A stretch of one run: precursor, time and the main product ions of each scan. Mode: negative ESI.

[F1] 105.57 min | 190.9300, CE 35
146.8957 999

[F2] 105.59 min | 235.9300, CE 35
145.8197 999
180.0316 20
191.7127 107

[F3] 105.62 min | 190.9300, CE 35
146.8103 999

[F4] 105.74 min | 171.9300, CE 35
127.9028 999

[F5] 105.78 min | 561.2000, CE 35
486.8322 343
489.7009 395
490.8753 275
514.8093 421
515.6713 537
516.6929 820
517.6304 999
524.7804 420
529.8553 210
532.9609 198
533.7237 378
538.9798 804
543.1158 356
543.7855 339

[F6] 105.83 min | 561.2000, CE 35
487.7242 193
489.8315 238
490.8900 200
505.6728 154
516.6266 999
517.6640 320
530.4818 182
531.8531 164
534.8671 171
537.6535 192
539.5955 167
542.7444 358
543.7837 374
552.1340 379

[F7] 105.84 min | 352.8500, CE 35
190.7940 95
218.9572 112
262.9042 999
264.7843 68
306.9884 205
308.8016 205
309.7976 107
320.7747 386
321.9068 44
325.7797 83
332.7742 82
334.8142 731
335.7670 375
343.8421 65

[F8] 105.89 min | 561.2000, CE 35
474.7458 192
486.7930 267
487.8814 231
515.8607 753
516.8141 910
517.7265 999
523.9667 252
530.3649 269
534.8086 481
538.6691 506
542.8110 756
543.7141 227
547.1926 250
551.8989 297

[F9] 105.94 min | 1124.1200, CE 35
954.4121 181
975.3652 164
1011.2206 262
1037.5010 214
1049.1870 615
1053.3833 492
1070.7625 295
1078.6857 999
1088.1449 702
1092.9116 417
1096.9185 304
1105.1833 394
1106.0348 311
1118.3359 823

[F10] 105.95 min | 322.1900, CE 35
222.0859 65
249.7220 64
267.9570 118
273.9531 113
275.9982 120
278.0681 536
290.8748 76
291.8831 124
294.3364 477
303.9563 705
304.9503 101
306.1891 598
307.3070 999
308.2542 83

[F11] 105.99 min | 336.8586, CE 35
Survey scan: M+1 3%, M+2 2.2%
114.0672 21
146.9256 91
190.9542 999
262.7982 86
290.7130 56
292.8463 638
319.9018 53

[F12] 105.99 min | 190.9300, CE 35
146.8292 999

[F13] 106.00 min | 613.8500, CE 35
523.8038 300
524.9179 172
540.8021 198
555.9448 417
569.4965 999
570.4673 192
577.2394 272
578.8591 183
591.4161 442
593.4246 168
595.7111 461
600.6874 480
604.4973 179
605.1931 174

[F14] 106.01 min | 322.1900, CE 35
222.0980 515
237.0032 220
247.8500 103
269.1974 108
275.9198 124
278.1221 879
279.0583 209
291.8806 296
293.0679 198
294.1178 283
303.7139 610
304.8649 227
306.2842 779
307.1960 999

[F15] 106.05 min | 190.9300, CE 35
146.9116 999

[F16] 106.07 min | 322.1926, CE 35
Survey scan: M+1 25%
215.7849 114
222.1663 575
236.0801 106
237.0970 320
275.8971 199
278.0771 454
279.2323 409
294.0633 597
299.8123 75
301.9875 251
303.8821 999
304.7052 82
306.1911 669
307.3724 412

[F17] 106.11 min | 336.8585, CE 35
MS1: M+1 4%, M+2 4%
102.9741 27
146.9470 138
190.8269 999
248.9133 20
262.9054 73
290.9052 89
292.8453 562
319.8635 200
328.2441 61

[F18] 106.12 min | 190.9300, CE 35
146.8718 999

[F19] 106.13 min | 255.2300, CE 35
155.1220 92
155.8035 130
182.9093 96
184.0783 340
200.2164 355
209.0431 67
210.0166 359
211.0745 999
211.8864 150
213.1302 99
213.8670 81
226.9339 123
227.9428 402
237.8127 409

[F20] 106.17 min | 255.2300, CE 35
155.8875 274
171.9324 606
183.8926 187
200.0654 240
211.0849 999
224.9528 600
225.7567 136
227.8021 496

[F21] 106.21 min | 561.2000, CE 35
489.7880 215
490.9157 234
508.9545 239
512.6120 126
515.9345 292
516.8360 999
517.7483 303
530.6702 146
533.6097 327
536.5204 133
538.3203 333
539.2230 148
542.7144 429
551.8598 411

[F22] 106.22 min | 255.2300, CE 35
183.9083 135
197.9268 83
204.8298 120
209.1919 193
210.9576 292
211.8862 999
225.0537 63
226.9498 190
236.9203 501
243.7697 76

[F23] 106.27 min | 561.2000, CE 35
473.6633 284
487.7421 310
515.9249 958
516.8256 878
517.7108 898
518.7886 338
521.6581 298
525.2498 741
529.9830 360
531.4721 875
533.0281 436
533.8184 283
539.2152 999
543.0378 298

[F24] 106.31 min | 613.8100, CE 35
351.3325 305
393.1326 244
523.7510 381
525.2815 387
540.7578 238
560.8434 265
569.4816 999
577.7708 326
582.8983 940
590.0237 651
591.2123 499
595.5066 303
600.1510 511
605.2974 311

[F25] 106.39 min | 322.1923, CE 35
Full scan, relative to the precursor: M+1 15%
181.1442 81
222.1295 999
237.0780 118
238.0339 73
262.8610 54
265.8749 76
278.1700 444
279.1553 557
292.0793 214
300.2900 47
303.7898 265
306.1949 652
307.2975 874
308.3641 171

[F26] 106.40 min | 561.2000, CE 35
473.4277 141
508.7906 113
516.4824 999
517.6047 537
519.6899 217
523.7150 601
525.1172 183
532.3450 345
533.9268 221
536.5654 227
538.8462 107
539.6415 140
544.0290 479
551.6650 239

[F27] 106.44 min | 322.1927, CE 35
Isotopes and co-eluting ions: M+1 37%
222.1764 786
223.0489 152
237.1518 157
238.0363 102
275.7241 268
278.1165 999
279.0288 393
280.1503 283
280.7691 109
292.1536 122
294.2413 657
303.7968 710
306.2624 745
307.3321 759

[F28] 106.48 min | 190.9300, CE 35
146.8558 999

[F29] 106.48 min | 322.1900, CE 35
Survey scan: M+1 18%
195.1120 106
208.2493 74
222.1402 262
223.1407 44
237.0177 328
250.0920 38
267.0200 160
274.9749 61
278.1929 460
279.1712 135
303.7796 281
304.7377 38
306.3550 999
307.1607 387

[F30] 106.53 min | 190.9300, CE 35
146.9038 999

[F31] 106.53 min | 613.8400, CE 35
447.9039 247
539.5577 240
545.8065 154
560.0469 759
570.6880 446
576.3325 251
591.5825 649
592.7520 277
595.6984 261
596.6970 148
598.7230 391
600.1300 440
605.0148 722
609.1735 999

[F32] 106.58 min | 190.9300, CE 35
146.8242 999

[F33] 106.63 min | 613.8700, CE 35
440.0373 69
511.5993 299
523.8710 221
540.0399 176
570.1759 999
577.6895 170
578.6636 121
582.3436 395
583.7924 191
586.7790 95
591.3608 82
595.7135 240
604.2357 490

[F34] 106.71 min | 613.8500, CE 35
524.6745 93
551.7247 114
568.5998 357
573.5350 575
577.2515 431
582.3416 304
586.4368 774
590.9641 247
595.5825 999
597.1635 331
599.5241 220
600.6857 188
605.0969 73

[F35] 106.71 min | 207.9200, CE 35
163.9419 999

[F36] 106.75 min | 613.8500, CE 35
467.4500 182
479.2452 393
507.8963 480
523.8052 637
539.8979 550
541.8999 306
556.2890 548
558.0607 234
558.7529 557
568.3810 874
569.8240 746
592.3925 736
595.3672 999
604.6274 281

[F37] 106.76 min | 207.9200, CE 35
163.8153 999

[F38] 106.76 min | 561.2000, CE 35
385.0983 143
456.0560 136
461.9023 145
505.5021 118
516.8019 999
523.3366 266
531.2257 741
537.7031 420
539.2072 346
540.5132 281
542.7213 483

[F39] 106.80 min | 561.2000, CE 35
487.8931 166
488.7958 209
490.8672 543
493.8176 356
500.9678 186
502.5317 199
505.6801 187
514.3570 437
515.6507 245
516.8199 346
517.6979 999
531.7290 497
538.1172 117
543.5116 374

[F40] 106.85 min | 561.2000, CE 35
458.7958 813
465.9508 619
488.7662 118
508.7957 999
512.7816 194
515.7775 626
516.7142 651
517.7162 813
530.5194 823
538.7630 353
540.2500 734
542.5219 190
543.8438 162

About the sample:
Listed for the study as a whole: food metagenome, blank sample
Instrument: LTQ-FT (Thermo Fisher Scientific)
Sample: food: Cheeses (processed); organism: food metagenome
Study: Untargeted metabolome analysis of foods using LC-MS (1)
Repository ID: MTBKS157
